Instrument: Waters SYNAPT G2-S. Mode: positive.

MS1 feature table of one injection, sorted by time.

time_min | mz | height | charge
3.20 | 145.032 | 3.9e2 | -
3.20 | 101.940 | 2.2e2 | -
3.20 | 220.112 | 1.7e2 | -
3.20 | 182.079 | 1.5e2 | -
3.20 | 194.911 | 8.5e1 | -
3.22 | 268.915 | 1.5e2 | -
3.23 | 208.981 | 1.8e2 | -
3.23 | 237.221 | 1.3e2 | -
3.23 | 264.932 | 9.8e1 | -
3.23 | 177.009 | 9.7e1 | -
3.26 | 207.985 | 5.8e2 | -
3.26 | 138.963 | 5.4e2 | -
3.26 | 274.093 | 3.6e2 | -
3.26 | 172.976 | 3.0e2 | -
3.26 | 195.063 | 2.4e2 | -
3.26 | 194.006 | 1.8e2 | -
3.26 | 143.040 | 1.6e2 | -
3.26 | 301.072 | 1.6e2 | -
3.26 | 215.089 | 1.2e2 | -
3.28 | 261.145 | 1.2e3 | -
3.28 | 132.102 | 4.6e2 | -
3.28 | 115.967 | 3.9e2 | -
3.28 | 179.991 | 2.5e2 | -
3.28 | 209.980 | 1.4e2 | -
3.28 | 120.024 | 1.3e2 | -
3.28 | 140.960 | 1.3e2 | -
3.28 | 241.017 | 1.2e2 | -
3.28 | 133.086 | 9.9e1 | -
3.30 | 280.098 | 3.6e2 | -
3.30 | 413.267 | 2.9e2 | -
3.30 | 223.904 | 1.8e2 | -
3.30 | 139.964 | 1.7e2 | -
3.30 | 108.045 | 1.3e2 | -
3.30 | 111.969 | 1.3e2 | -
3.30 | 209.191 | 1.2e2 | -
3.31 | 209.928 | 2.7e2 | -
3.31 | 117.935 | 2.1e2 | -
3.33 | 277.105 | 4.9e2 | -
3.33 | 239.149 | 2.7e2 | -
3.33 | 131.952 | 1.8e2 | -
3.33 | 229.145 | 1.8e2 | -
3.35 | 482.245 | 6.9e2 | -
3.35 | 268.911 | 2.3e2 | -
3.35 | 295.128 | 2.1e2 | -
3.35 | 245.101 | 1.9e2 | -
3.35 | 103.956 | 1.4e2 | -
3.36 | 642.666 | 3.8e2 | -
3.36 | 201.886 | 2.0e2 | -
3.36 | 216.941 | 9.7e1 | -
3.38 | 112.956 | 3.0e2 | -
3.38 | 211.108 | 1.8e2 | -
3.38 | 226.898 | 1.4e2 | -
3.38 | 191.940 | 1.2e2 | -
3.38 | 146.060 | 9.8e1 | -
3.38 | 126.091 | 8.3e1 | -
3.40 | 642.324 | 8.7e2 | 3
3.40 | 481.996 | 4.6e2 | 2
3.40 | 121.029 | 1.2e2 | -
3.40 | 105.069 | 8.2e1 | -
3.42 | 137.966 | 2.2e2 | -
3.42 | 292.103 | 1.9e2 | -
3.42 | 132.003 | 1.9e2 | -
3.42 | 166.086 | 1.5e2 | -
3.42 | 193.098 | 1.2e2 | -
3.42 | 201.109 | 9.5e1 | -
3.43 | 209.939 | 1.9e2 | -
3.43 | 182.082 | 1.4e2 | -
3.43 | 167.917 | 1.3e2 | -
3.45 | 301.076 | 3.0e2 | -
3.45 | 231.121 | 3.0e2 | -
3.45 | 131.963 | 1.3e2 | -
3.45 | 215.089 | 1.1e2 | -
3.45 | 148.039 | 9.2e1 | -
3.45 | 197.129 | 9.0e1 | -
3.47 | 162.055 | 1.7e2 | -
3.47 | 192.947 | 1.7e2 | -
3.47 | 220.112 | 1.4e2 | -
3.48 | 295.129 | 6.8e2 | -
3.48 | 199.181 | 3.4e2 | -
3.48 | 207.112 | 3.0e2 | -
3.48 | 110.009 | 1.9e2 | -
3.50 | 139.988 | 4.3e2 | -
3.50 | 138.972 | 1.8e2 | -
3.50 | 213.073 | 1.7e2 | -
3.50 | 136.039 | 9.8e1 | -
3.53 | 245.080 | 3.3e2 | -
3.53 | 413.264 | 3.3e2 | -
3.53 | 136.931 | 2.3e2 | -
3.53 | 245.100 | 2.0e2 | -
3.53 | 141.985 | 1.9e2 | -
3.55 | 131.950 | 2.8e2 | -
3.55 | 187.126 | 1.9e2 | -
3.55 | 208.943 | 1.2e2 | -
3.56 | 235.169 | 2.3e2 | -
3.56 | 184.970 | 1.2e2 | -
3.58 | 144.035 | 3.0e2 | -
3.58 | 223.907 | 1.8e2 | -
3.58 | 193.930 | 8.6e1 | -
3.60 | 100.933 | 2.5e2 | -
3.60 | 163.042 | 2.4e2 | -
3.60 | 221.078 | 1.0e2 | -
3.62 | 115.966 | 2.5e2 | -
3.62 | 215.089 | 1.5e2 | -
3.62 | 177.127 | 1.3e2 | -
3.63 | 521.022 | 7.2e2 | 2
3.63 | 195.087 | 2.9e2 | -
3.63 | 417.217 | 2.1e2 | -
3.63 | 127.034 | 2.0e2 | -
3.63 | 201.112 | 1.5e2 | -
3.63 | 315.055 | 1.4e2 | -
3.63 | 118.065 | 1.2e2 | -
3.65 | 521.270 | 7.0e2 | 2
3.65 | 236.939 | 3.0e2 | -
3.65 | 261.129 | 2.3e2 | -
3.65 | 174.990 | 1.5e2 | -
3.65 | 195.122 | 1.4e2 | -
3.65 | 143.041 | 1.3e2 | -
3.65 | 301.072 | 1.1e2 | -
3.67 | 151.922 | 3.1e2 | -
3.67 | 182.962 | 2.3e2 | -
3.67 | 209.928 | 2.2e2 | -
3.67 | 120.024 | 1.6e2 | -
3.67 | 223.911 | 1.5e2 | -
3.67 | 138.054 | 1.2e2 | -
3.67 | 143.961 | 1.1e2 | -
3.67 | 141.936 | 9.8e1 | -
3.67 | 105.004 | 8.9e1 | -
3.67 | 212.920 | 8.4e1 | -
3.68 | 199.029 | 2.6e2 | -
3.68 | 101.986 | 2.0e2 | -
3.68 | 172.134 | 1.4e2 | -
3.68 | 113.941 | 1.3e2 | -
3.68 | 110.975 | 1.1e2 | -
3.70 | 284.177 | 1.3e2 | -
3.70 | 292.102 | 1.3e2 | -
3.72 | 236.169 | 1.7e2 | -
3.74 | 170.097 | 3.9e2 | -
3.74 | 161.096 | 1.5e2 | -
3.74 | 124.958 | 1.4e2 | -
3.74 | 162.055 | 1.4e2 | -
3.75 | 338.087 | 6.3e2 | -
3.75 | 131.951 | 2.7e2 | -
3.75 | 332.095 | 2.6e2 | -
3.75 | 173.983 | 1.3e2 | -
3.75 | 136.039 | 1.1e2 | -
3.77 | 142.966 | 4.3e2 | -
3.77 | 163.040 | 3.5e2 | -
3.77 | 195.088 | 2.8e2 | -
3.77 | 144.101 | 1.8e2 | -
3.80 | 283.175 | 2.8e3 | -
3.80 | 321.131 | 1.3e3 | -
3.80 | 161.065 | 7.9e2 | -
3.80 | 166.959 | 6.9e2 | -
3.80 | 133.086 | 4.7e2 | -
3.80 | 177.113 | 3.2e2 | -
3.80 | 319.135 | 2.4e2 | -
3.80 | 268.910 | 1.8e2 | -
3.80 | 194.006 | 1.4e2 | -
3.82 | 114.067 | 2.6e2 | -
3.82 | 280.098 | 1.9e2 | -
3.82 | 123.057 | 1.7e2 | -
3.82 | 181.071 | 1.4e2 | -
3.82 | 192.949 | 1.1e2 | -
3.82 | 177.010 | 9.3e1 | -
3.83 | 138.964 | 3.9e2 | -
3.83 | 201.888 | 2.6e2 | -
3.83 | 116.951 | 2.6e2 | -
3.83 | 177.127 | 2.0e2 | -
3.83 | 292.106 | 9.6e1 | -
3.85 | 962.391 | 2.8e2 | -
3.85 | 150.964 | 2.1e2 | -
3.85 | 168.958 | 1.0e2 | -
3.87 | 214.918 | 4.5e2 | -
3.87 | 190.945 | 2.6e2 | -
3.87 | 220.113 | 1.8e2 | -
3.88 | 213.110 | 3.2e2 | -
3.88 | 186.100 | 1.6e2 | -
3.88 | 101.987 | 1.3e2 | -
3.90 | 481.994 | 1.0e3 | -
3.90 | 275.146 | 2.9e2 | -
3.90 | 174.129 | 1.7e2 | -
3.94 | 246.169 | 5.2e2 | -
3.94 | 145.029 | 2.0e2 | -
3.94 | 247.892 | 1.3e2 | -
3.94 | 221.116 | 1.2e2 | -
3.95 | 246.172 | 6.1e2 | -
3.95 | 257.100 | 2.3e2 | -
3.95 | 110.976 | 9.7e1 | -
3.97 | 137.965 | 2.3e2 | -
3.99 | 120.025 | 1.9e2 | -
3.99 | 241.016 | 1.9e2 | -
3.99 | 105.034 | 9.1e1 | -
3.99 | 148.040 | 8.8e1 | -
4.00 | 211.110 | 2.1e2 | -
4.00 | 183.112 | 1.9e2 | -
4.00 | 167.033 | 1.3e2 | -
4.00 | 182.959 | 1.1e2 | -
4.00 | 307.861 | 1.1e2 | -
4.00 | 245.098 | 8.2e1 | -
4.02 | 209.079 | 2.9e3 | -
4.02 | 225.044 | 8.7e2 | -
4.02 | 171.100 | 3.4e2 | -
4.02 | 111.970 | 2.4e2 | -
4.02 | 120.044 | 7.9e1 | -
4.04 | 123.080 | 8.5e2 | -
4.04 | 169.087 | 4.8e2 | -
4.04 | 158.961 | 2.4e2 | -
4.04 | 301.076 | 2.2e2 | -
4.04 | 179.917 | 1.7e2 | -
4.04 | 125.107 | 9.5e1 | -
4.07 | 207.985 | 3.8e2 | -
4.07 | 110.009 | 2.3e2 | -
4.07 | 201.073 | 1.8e2 | -
4.07 | 168.954 | 1.4e2 | -
4.08 | 190.934 | 3.1e2 | -
4.08 | 127.032 | 2.2e2 | -
4.08 | 237.221 | 1.8e2 | -
4.08 | 413.260 | 1.7e2 | -
4.08 | 209.925 | 1.5e2 | -
4.10 | 188.074 | 1.2e3 | -
4.10 | 174.128 | 2.2e2 | -
4.10 | 181.109 | 1.6e2 | -
4.10 | 226.899 | 1.0e2 | -
4.12 | 153.066 | 3.1e2 | -
4.12 | 181.074 | 1.8e2 | -
4.12 | 193.097 | 1.5e2 | -
4.12 | 233.069 | 1.1e2 | -
4.12 | 113.941 | 1.0e2 | -
4.12 | 209.153 | 9.2e1 | -
4.14 | 340.103 | 5.8e2 | -
4.14 | 261.133 | 2.4e2 | -
4.14 | 315.053 | 1.8e2 | -
4.14 | 138.055 | 1.7e2 | -
4.14 | 136.038 | 1.6e2 | -
4.14 | 172.135 | 1.6e2 | -
4.15 | 245.136 | 4.7e2 | -
4.15 | 237.933 | 3.2e2 | -
4.15 | 141.983 | 2.2e2 | -
4.15 | 174.992 | 1.9e2 | -
4.15 | 243.055 | 1.2e2 | -
4.15 | 102.971 | 1.0e2 | -
4.17 | 171.100 | 3.7e2 | -
4.17 | 113.986 | 1.1e2 | -
4.19 | 144.034 | 2.7e2 | -
4.19 | 239.147 | 2.5e2 | -
4.19 | 377.145 | 1.9e2 | -
4.19 | 195.123 | 1.1e2 | -
4.20 | 344.228 | 1.9e3 | 1
4.20 | 133.086 | 1.0e3 | -
4.20 | 177.113 | 9.7e2 | -
4.20 | 183.078 | 8.0e2 | -
4.20 | 124.956 | 2.1e2 | -
4.20 | 143.040 | 2.0e2 | -
4.20 | 197.129 | 1.7e2 | -
4.22 | 229.141 | 5.2e2 | -
4.22 | 209.938 | 2.1e2 | -
4.22 | 180.985 | 2.0e2 | -
4.22 | 268.910 | 1.6e2 | -
4.22 | 158.096 | 1.4e2 | -
4.24 | 476.748 | 4.8e2 | -
4.24 | 114.960 | 2.4e2 | -
4.24 | 100.932 | 1.5e2 | -
4.24 | 292.104 | 1.3e2 | -
4.26 | 159.957 | 7.6e2 | -
4.26 | 395.215 | 3.6e2 | -
4.26 | 149.024 | 2.4e2 | -
4.26 | 318.504 | 2.2e2 | -
4.26 | 211.109 | 1.8e2 | -
4.26 | 261.128 | 1.7e2 | -
4.27 | 267.952 | 1.8e2 | -
4.27 | 184.970 | 1.6e2 | -
4.29 | 187.097 | 5.7e2 | -
4.29 | 104.009 | 3.5e2 | -
4.29 | 160.965 | 3.4e2 | -
4.29 | 574.487 | 2.7e2 | -
4.29 | 138.971 | 2.2e2 | -
4.31 | 209.078 | 1.8e3 | 1
4.31 | 227.090 | 5.9e2 | -
4.31 | 123.081 | 2.7e2 | -
4.31 | 237.220 | 2.4e2 | -
4.31 | 139.963 | 2.2e2 | -
4.31 | 192.948 | 2.1e2 | -
4.31 | 241.016 | 1.8e2 | -
4.31 | 181.933 | 1.8e2 | -
4.31 | 201.074 | 1.7e2 | -
4.31 | 121.020 | 1.2e2 | -
4.31 | 146.032 | 8.5e1 | -
4.34 | 215.125 | 1.9e3 | 1
4.34 | 102.013 | 1.5e3 | -
4.34 | 218.929 | 2.6e2 | -
4.34 | 182.083 | 1.8e2 | -
4.34 | 127.977 | 1.7e2 | -
4.34 | 208.982 | 1.6e2 | -
4.34 | 235.169 | 1.6e2 | -
4.34 | 140.959 | 1.5e2 | -
4.34 | 156.973 | 1.3e2 | -
4.34 | 229.105 | 1.1e2 | -
4.35 | 790.264 | 4.7e2 | 2
4.35 | 1126.463 | 3.2e2 | -
4.35 | 413.267 | 3.0e2 | -
4.35 | 300.148 | 1.1e2 | -
4.37 | 771.288 | 2.6e3 | 1
4.37 | 830.244 | 1.1e3 | 2
4.37 | 838.220 | 4.1e2 | 2
4.37 | 824.252 | 2.9e2 | -
4.37 | 223.906 | 2.6e2 | -
4.37 | 145.031 | 2.6e2 | -
4.37 | 823.250 | 2.4e2 | -
4.37 | 157.083 | 1.0e2 | -
4.39 | 811.268 | 4.9e2 | 2
4.39 | 103.009 | 4.9e2 | -
4.39 | 230.890 | 3.1e2 | -
4.39 | 146.060 | 1.7e2 | -
4.39 | 267.062 | 1.6e2 | -
4.39 | 143.040 | 1.5e2 | -
4.40 | 110.060 | 2.5e2 | -
4.40 | 132.004 | 2.0e2 | -
4.42 | 152.071 | 7.6e2 | -
4.42 | 148.040 | 1.1e2 | -
4.42 | 124.040 | 1.1e2 | -
4.42 | 105.004 | 1.1e2 | -
4.44 | 131.004 | 4.1e2 | -
4.44 | 574.690 | 3.0e2 | -
4.44 | 717.862 | 1.8e2 | -
4.44 | 187.127 | 1.8e2 | -
4.46 | 574.290 | 7.2e2 | -
4.46 | 208.981 | 2.2e2 | -
4.46 | 114.959 | 1.4e2 | -
4.46 | 185.093 | 1.3e2 | -
4.47 | 174.014 | 1.8e2 | -
4.49 | 231.101 | 1.8e2 | -
4.51 | 171.149 | 7.1e2 | -
4.51 | 407.186 | 2.4e2 | -
4.51 | 993.708 | 2.4e2 | -
4.51 | 117.935 | 2.0e2 | -
4.51 | 190.944 | 1.6e2 | -
4.51 | 221.115 | 1.4e2 | -
4.51 | 235.169 | 1.2e2 | -
4.51 | 191.940 | 1.1e2 | -
4.52 | 476.746 | 8.9e2 | -
4.52 | 170.097 | 3.6e2 | -
4.52 | 221.138 | 3.2e2 | -
4.52 | 183.113 | 1.7e2 | -
4.52 | 236.936 | 1.2e2 | -
4.54 | 205.091 | 1.3e3 | -
4.54 | 133.086 | 1.0e3 | -
4.54 | 1125.460 | 9.9e2 | -
4.54 | 177.112 | 7.9e2 | -
4.54 | 710.071 | 5.2e2 | -
4.54 | 332.097 | 3.0e2 | -
4.54 | 114.964 | 1.6e2 | -
4.56 | 811.770 | 1.4e3 | -
4.56 | 837.721 | 1.2e3 | 2
4.56 | 822.261 | 1.2e3 | -
4.56 | 824.255 | 7.5e2 | -
4.56 | 841.234 | 7.0e2 | -
4.56 | 709.785 | 5.4e2 | -
4.56 | 274.093 | 3.9e2 | -
4.56 | 993.509 | 3.8e2 | -
4.56 | 837.241 | 2.7e2 | -
4.56 | 993.905 | 2.6e2 | -
4.56 | 993.297 | 2.6e2 | 1
4.56 | 153.071 | 2.5e2 | -
4.56 | 209.190 | 2.1e2 | -
4.58 | 782.279 | 2.6e3 | -
4.58 | 790.265 | 2.4e3 | 2
4.58 | 798.246 | 1.2e3 | -
4.58 | 828.085 | 9.8e2 | 3
4.58 | 718.323 | 6.6e2 | -
4.58 | 709.928 | 4.8e2 | -
4.58 | 710.505 | 3.1e2 | -
4.58 | 151.923 | 2.8e2 | -
4.60 | 709.933 | 1.2e3 | -
4.60 | 710.221 | 1.1e3 | -
4.60 | 771.301 | 1.0e3 | -
4.60 | 827.919 | 8.3e2 | 3
4.60 | 457.178 | 7.8e2 | -
4.60 | 289.162 | 5.4e2 | -
4.60 | 136.932 | 3.1e2 | -
4.60 | 152.980 | 1.8e2 | -
4.60 | 994.096 | 1.2e2 | -
4.62 | 194.953 | 4.2e2 | -
4.62 | 138.964 | 3.9e2 | -
4.62 | 828.578 | 3.6e2 | -
4.62 | 209.940 | 2.5e2 | -
4.62 | 196.093 | 2.2e2 | -
4.64 | 828.261 | 3.5e2 | -
4.64 | 409.186 | 2.4e2 | -
4.66 | 114.971 | 3.8e2 | -
4.66 | 153.066 | 2.4e2 | -
4.66 | 116.951 | 1.5e2 | -
4.67 | 993.699 | 3.0e2 | -
4.67 | 130.967 | 2.5e2 | -
4.67 | 142.963 | 2.5e2 | -
4.67 | 122.060 | 1.5e2 | -
4.69 | 172.133 | 2.1e2 | -
4.69 | 110.008 | 2.0e2 | -
4.69 | 123.082 | 2.0e2 | -
4.69 | 231.099 | 2.0e2 | -
4.69 | 120.024 | 1.3e2 | -
